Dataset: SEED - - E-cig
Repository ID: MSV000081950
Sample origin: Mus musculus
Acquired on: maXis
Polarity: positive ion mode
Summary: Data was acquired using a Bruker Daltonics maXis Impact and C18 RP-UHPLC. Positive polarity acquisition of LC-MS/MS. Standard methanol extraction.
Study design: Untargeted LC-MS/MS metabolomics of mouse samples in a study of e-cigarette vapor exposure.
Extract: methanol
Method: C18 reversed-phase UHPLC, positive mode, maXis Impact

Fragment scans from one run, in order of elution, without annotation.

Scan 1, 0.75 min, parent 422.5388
1. 131.001 1000
2. 149.012 988
3. 177.054 515
4. 145.029 373
5. 167.023 329
6. 373.967 288
7. 415.975 268
8. 112.990 188

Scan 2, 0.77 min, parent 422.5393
1. 149.011 1000
2. 131.002 956
3. 167.024 388
4. 393.973 222
5. 373.966 182
6. 177.054 178

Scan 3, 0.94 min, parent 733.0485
1. 644.012 1000
2. 622.029 883
3. 377.016 578
4. 149.009 318
5. 131.001 257
6. 167.024 153
7. 623.034 153
8. 602.030 147
9. 115.037 139

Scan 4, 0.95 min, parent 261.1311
1. 261.130 1000
2. 149.012 148
3. 131.000 104
4. 167.020 51

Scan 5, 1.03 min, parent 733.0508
1. 622.030 1000
2. 644.007 682
3. 377.017 381
4. 131.001 295
5. 149.012 267
6. 602.023 166
7. 115.036 153
8. 167.023 147
9. 623.026 134
10. 223.051 73
11. 386.024 71
12. 645.011 70

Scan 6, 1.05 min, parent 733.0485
1. 622.030 1000
2. 644.012 652
3. 377.015 351
4. 149.011 333
5. 131.002 209
6. 623.031 183
7. 167.025 149
8. 602.019 100

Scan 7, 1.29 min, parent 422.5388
1. 131.002 1000
2. 149.012 981
3. 167.027 361
4. 393.967 241

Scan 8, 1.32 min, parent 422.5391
1. 131.002 1000
2. 149.011 876
3. 167.022 251
4. 393.969 167

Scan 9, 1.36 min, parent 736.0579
1. 644.013 1000
2. 622.029 741
3. 377.016 390
4. 645.013 246
5. 149.013 201
6. 623.031 153
7. 115.037 125
8. 602.030 115
9. 167.023 89
10. 130.998 68
11. 624.032 59

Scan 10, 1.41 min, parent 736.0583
1. 644.012 1000
2. 622.027 539
3. 377.015 350
4. 149.012 214
5. 645.018 148
6. 131.002 131
7. 115.036 100
8. 623.027 70
9. 602.026 69

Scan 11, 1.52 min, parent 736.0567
1. 622.025 1000
2. 644.007 867
3. 131.001 480
4. 377.018 373
5. 623.033 228
6. 115.035 215
7. 149.011 152
8. 602.029 130
9. 645.010 102

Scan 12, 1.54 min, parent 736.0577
1. 644.011 1000
2. 622.032 700
3. 149.012 268
4. 623.030 236
5. 377.018 193
6. 115.037 147
7. 131.001 140
8. 645.027 135
9. 602.020 131
10. 167.022 96
11. 386.034 90

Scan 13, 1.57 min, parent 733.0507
1. 622.030 1000
2. 644.010 881
3. 377.018 360
4. 149.012 246
5. 130.999 225
6. 623.028 140
7. 115.037 139
8. 602.028 122
9. 167.020 76

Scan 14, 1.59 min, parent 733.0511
1. 644.011 1000
2. 622.030 941
3. 131.001 548
4. 377.016 448
5. 149.013 341
6. 115.036 181
7. 167.022 156
8. 386.030 144
9. 602.028 140
10. 623.031 128

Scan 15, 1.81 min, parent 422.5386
1. 131.002 1000
2. 149.014 791
3. 167.024 343
4. 177.054 269

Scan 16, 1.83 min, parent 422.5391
1. 131.002 1000
2. 149.012 678
3. 393.972 238
4. 98.976 233
5. 112.991 229
6. 167.020 220
7. 177.057 144

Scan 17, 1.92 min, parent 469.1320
1. 469.131 1000
2. 163.036 52
3. 252.054 49

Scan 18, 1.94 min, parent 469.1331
1. 469.133 1000
2. 147.041 102
3. 131.000 82
4. 149.010 71

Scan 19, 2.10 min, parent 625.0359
1. 622.029 1000
2. 623.032 198
3. 540.005 114
4. 477.989 43
5. 558.016 37
6. 475.995 28
7. 393.972 24
8. 455.987 21

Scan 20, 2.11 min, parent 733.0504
1. 622.029 1000
2. 644.014 615
3. 377.015 394
4. 149.011 338
5. 131.001 221
6. 623.028 162
7. 420.105 139
8. 602.024 92
9. 645.021 90
10. 167.021 81
11. 429.116 77
12. 697.988 68

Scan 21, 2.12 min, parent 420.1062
1. 131.001 1000
2. 149.015 797
3. 420.103 228
4. 413.972 168
5. 393.972 166
6. 281.036 164

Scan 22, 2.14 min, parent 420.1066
1. 131.001 1000
2. 149.010 432
3. 98.974 273
4. 377.020 225

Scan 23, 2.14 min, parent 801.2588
1. 801.262 1000
2. 783.252 180
3. 398.091 174
4. 629.169 133
5. 542.135 122
6. 455.108 95
7. 622.027 91
8. 773.264 81
9. 630.182 72
10. 399.090 57
11. 420.105 57
12. 705.979 53

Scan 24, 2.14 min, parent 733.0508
1. 622.030 1000
2. 644.010 1000
3. 377.016 484
4. 420.106 439
5. 149.011 281
6. 131.001 256
7. 429.109 251
8. 602.018 204
9. 623.033 124
10. 167.022 123
11. 115.041 111

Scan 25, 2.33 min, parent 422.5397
1. 149.012 1000
2. 131.001 934
3. 167.020 309
4. 337.498 223
5. 297.488 175

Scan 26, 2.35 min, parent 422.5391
1. 131.002 1000
2. 149.011 661
3. 376.517 239
4. 167.021 235
5. 328.495 227
6. 338.497 188
7. 319.493 178
8. 297.479 168
9. 327.493 164

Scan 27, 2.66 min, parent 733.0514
1. 622.029 1000
2. 644.008 563
3. 149.010 363
4. 377.013 328
5. 131.003 225
6. 602.028 147
7. 397.027 109
8. 645.011 92

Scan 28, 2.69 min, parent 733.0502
1. 622.029 1000
2. 644.008 659
3. 131.000 469
4. 377.018 438
5. 149.011 300
6. 167.028 146
7. 115.035 138
8. 602.030 128
9. 540.005 119

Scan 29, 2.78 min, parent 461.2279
1. 177.055 1000
2. 145.027 232
3. 324.098 204
4. 313.058 175
5. 149.013 137
6. 295.044 126
7. 147.041 120
8. 178.057 114
9. 131.001 98
10. 257.034 80
11. 167.021 76
12. 201.050 65
13. 257.062 52
14. 323.096 52
15. 298.109 51
16. 423.160 51
17. 202.058 39
18. 149.063 39
19. 292.064 38
20. 137.060 37
21. 179.062 36
22. 321.100 33
23. 191.072 32

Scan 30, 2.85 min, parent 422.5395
1. 149.011 1000
2. 131.001 963
3. 167.023 548
4. 393.970 284
5. 98.977 239
6. 145.032 216

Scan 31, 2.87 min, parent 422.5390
1. 131.000 1000
2. 149.013 789
3. 167.021 269
4. 177.061 178
5. 163.038 173

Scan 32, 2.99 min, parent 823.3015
1. 823.301 1000
2. 661.249 72
3. 420.139 57
4. 339.108 37
5. 387.116 28
6. 677.210 25
7. 347.106 23
8. 662.257 22

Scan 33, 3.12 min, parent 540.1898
1. 209.080 1000
2. 149.059 801
3. 177.054 640
4. 181.086 471
5. 153.089 292
6. 210.086 193
7. 121.066 132
8. 178.058 111
9. 150.065 94
10. 223.042 62
11. 153.055 54
12. 151.072 53
13. 125.060 51
14. 167.073 51

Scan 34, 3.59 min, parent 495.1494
1. 331.082 1000
2. 332.085 275
3. 177.053 124
4. 315.046 35

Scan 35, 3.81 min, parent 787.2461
1. 177.054 1000
2. 321.097 116
3. 145.027 115
4. 178.055 72
5. 437.109 51
6. 331.081 48
7. 428.102 46
8. 339.106 40
9. 147.040 35

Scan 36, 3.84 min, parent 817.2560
1. 177.054 1000
2. 339.106 129
3. 178.057 110
4. 331.079 93
5. 321.100 70
6. 145.029 70
7. 195.066 46
8. 340.113 30
9. 458.111 25
10. 375.125 25

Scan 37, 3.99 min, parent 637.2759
1. 177.054 1000
2. 145.028 141
3. 178.058 111
4. 179.066 30
5. 325.108 20

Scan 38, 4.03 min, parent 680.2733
1. 460.176 1000
2. 460.678 583
3. 461.179 166
4. 177.055 76
5. 461.680 43
6. 248.128 42
7. 515.170 35
8. 337.107 34
9. 497.159 32
10. 462.174 28

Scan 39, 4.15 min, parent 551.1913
1. 137.059 1000
2. 177.054 172
3. 175.075 167
4. 321.113 159
5. 138.060 145
6. 489.191 140
7. 339.120 135
8. 153.055 133
9. 147.045 121
10. 335.130 120
11. 167.070 119
12. 187.071 119
13. 203.069 116
14. 149.056 114
15. 307.094 113
16. 161.061 103
17. 277.088 100
18. 308.107 100
19. 269.172 93
20. 340.126 88
21. 243.062 83
22. 278.091 80
23. 291.106 80
24. 311.124 78
25. 199.075 78
26. 309.114 76
27. 151.073 74
28. 323.126 70

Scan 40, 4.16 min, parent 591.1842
1. 591.185 1000
2. 589.319 526
3. 137.055 85
4. 177.055 61
5. 301.105 52
6. 147.047 45
7. 409.252 39

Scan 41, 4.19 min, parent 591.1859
1. 591.184 1000
2. 589.320 534
3. 147.047 193
4. 177.053 107
5. 588.303 52
6. 137.057 51
7. 303.138 44

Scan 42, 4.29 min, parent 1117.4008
1. 177.054 1000
2. 441.202 732
3. 779.302 656
4. 603.256 277
5. 265.154 246
6. 780.305 236
7. 442.204 205
8. 178.057 120
9. 339.107 94
10. 604.256 74
11. 781.307 52
12. 291.132 49
13. 1117.390 35
14. 266.160 35
15. 321.099 31
16. 443.211 30
17. 145.030 30
18. 248.126 27
19. 340.110 26

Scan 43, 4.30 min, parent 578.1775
1. 177.054 1000
2. 515.173 214
3. 145.026 168
4. 497.165 134
5. 147.042 90
6. 178.056 66
7. 265.157 60
8. 409.125 59
9. 479.150 56
10. 516.181 52
11. 321.100 51
12. 337.109 48
13. 498.169 46
14. 240.080 42
15. 146.031 39
16. 163.038 29

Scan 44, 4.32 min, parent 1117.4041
1. 177.054 1000
2. 441.202 577
3. 779.303 295
4. 265.155 221
5. 442.206 160
6. 603.255 140
7. 780.310 135
8. 178.059 108
9. 339.109 84
10. 291.134 74
11. 604.260 60
12. 321.098 54
13. 145.030 53
14. 266.159 40
15. 781.311 36

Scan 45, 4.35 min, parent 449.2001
1. 177.054 1000
2. 145.029 500
3. 178.056 129
4. 325.107 109
5. 201.055 81
6. 439.183 71
7. 119.050 63
8. 147.043 56
9. 133.027 55
10. 326.112 54
11. 351.090 51
12. 117.033 48
13. 161.058 47
14. 149.058 47
15. 150.069 45
16. 146.033 43
17. 175.039 41
18. 307.095 39

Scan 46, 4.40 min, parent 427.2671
1. 427.265 1000
2. 397.132 154
3. 425.251 143
4. 147.043 138
5. 150.070 53

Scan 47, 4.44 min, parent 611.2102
1. 177.054 1000
2. 145.028 146
3. 147.043 128
4. 178.058 125
5. 179.069 42
6. 137.062 39
7. 201.055 37
8. 609.341 27
9. 397.133 22
10. 355.118 21

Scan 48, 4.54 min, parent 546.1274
1. 147.044 1000
2. 383.151 587
3. 331.080 308
4. 368.125 245
5. 352.055 149
6. 177.052 136
7. 119.048 121
8. 351.124 121
9. 405.050 120
10. 384.154 116
11. 148.043 99
12. 229.085 98
13. 336.101 97
14. 423.063 97
15. 167.073 95
16. 479.135 74
17. 201.091 62
18. 263.104 62
19. 259.090 59
20. 231.103 58
21. 319.098 58
22. 291.101 57
23. 231.068 54
24. 332.082 51
25. 353.100 49
26. 494.000 48

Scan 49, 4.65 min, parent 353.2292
1. 353.229 1000
2. 351.214 67
3. 351.184 63
4. 308.063 45
5. 229.076 44

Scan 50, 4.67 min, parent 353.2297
1. 353.230 1000
2. 351.187 106
3. 351.212 96
4. 269.104 87
5. 177.055 79
6. 287.114 78
7. 333.174 52
8. 288.119 51
9. 247.086 42
10. 145.031 36
11. 270.112 34
12. 251.092 33
13. 144.081 33
14. 147.046 32
15. 334.172 32
16. 117.031 31
17. 273.092 28

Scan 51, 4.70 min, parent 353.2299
1. 353.230 1000
2. 351.185 113
3. 247.085 73
4. 229.074 66
5. 147.044 43
6. 145.025 33
7. 249.089 29
